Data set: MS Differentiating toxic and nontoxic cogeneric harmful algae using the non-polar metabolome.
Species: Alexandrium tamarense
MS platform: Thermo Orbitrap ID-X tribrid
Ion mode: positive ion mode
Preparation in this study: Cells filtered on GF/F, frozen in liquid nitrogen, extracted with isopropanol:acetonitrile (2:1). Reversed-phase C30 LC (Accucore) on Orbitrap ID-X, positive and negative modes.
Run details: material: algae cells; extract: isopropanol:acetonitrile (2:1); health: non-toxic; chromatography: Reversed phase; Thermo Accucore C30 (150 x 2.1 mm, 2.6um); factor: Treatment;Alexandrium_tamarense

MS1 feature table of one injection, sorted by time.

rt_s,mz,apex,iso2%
230,770.550,5.9e5,-
231,807.084,2.1e6,-
231,794.202,1.9e6,-
231,808.098,1.1e6,-
231,813.192,5.2e5,-
231,173.449,2.9e6,-
232,1611.692,1.1e6,-
232,200.276,6.2e5,-
232,1500.169,1.7e6,-
232,1851.211,8.4e5,-
233,1609.185,2.7e6,-
233,764.544,2.7e6,-
233,1622.182,1.8e6,81
233,446.420,1.3e6,-
233,744.599,9.2e5,-
234,702.579,2.2e6,-
234,1481.069,1.8e6,-
234,939.512,5.9e5,-
235,1484.065,1.7e6,-
235,728.567,1.2e6,-
235,726.531,1.2e6,-
235,661.483,1.0e6,-
235,729.571,9.4e5,-
235,928.636,8.6e5,-
235,718.547,8.4e5,-
235,1555.087,7.7e5,-
235,745.502,2.3e6,-
235,768.578,1.2e6,-
235,767.484,1.1e6,-
235,790.560,7.7e5,-
235,940.515,6.1e5,-
235,782.593,4.9e5,-
236,683.465,2.2e6,-
236,690.509,1.7e6,-
236,772.630,2.8e6,16
236,768.562,2.5e6,9
236,726.588,2.0e6,20
236,588.499,1.1e6,-
236,937.569,6.0e5,-
236,1627.131,4.2e5,-
237,858.645,1.5e6,14
237,1579.067,9.5e5,69
237,705.520,3.9e5,-
237,1651.112,1.7e6,58
237,772.573,1.0e6,-
237,872.604,7.6e5,-
237,618.476,7.5e5,-
237,904.651,4.6e5,-
237,773.518,4.3e5,-
238,862.604,2.0e6,21
238,924.693,8.0e5,-
238,1656.067,5.6e5,68
238,644.492,4.1e5,-
238,803.586,3.7e5,-
238,471.404,3.3e6,-
238,488.431,2.8e6,4
238,987.602,1.3e6,-
238,558.509,9.2e5,-
238,923.517,6.0e5,-
238,844.593,5.4e5,-
238,392.288,3.8e5,-
239,953.564,6.3e5,-
239,861.510,6.0e5,-
239,895.844,1.3e6,21
239,562.504,8.9e5,-
239,794.578,8.4e5,-
239,493.386,6.5e5,-
239,774.549,5.9e5,-
239,734.557,4.1e5,-
240,786.588,3.2e6,14
240,815.724,1.3e6,20
240,936.991,1.3e6,15
240,919.558,1.2e6,-
240,498.536,1.2e6,-
240,522.597,8.3e5,-
240,1029.635,5.6e5,-
240,1042.648,5.0e5,-
240,799.534,3.9e5,-
240,1241.986,3.8e5,-
241,470.504,3.1e6,7
241,469.484,1.5e6,-
241,1453.072,6.6e5,53
241,871.868,5.7e5,-
241,944.528,4.8e5,-
241,1791.409,4.4e5,-
241,951.006,4.2e5,-
241,654.509,2.4e6,12
241,447.428,2.0e6,-
241,1365.967,1.9e6,57
241,543.441,6.6e5,-
241,1640.143,5.2e5,45
241,808.570,4.9e5,-
241,659.465,4.5e5,-
241,540.583,4.0e5,-
242,860.588,2.4e6,-
242,1007.873,1.2e6,27
242,633.449,8.4e5,-
242,561.451,7.9e5,-
242,985.891,7.7e5,18
242,1028.632,7.6e5,-
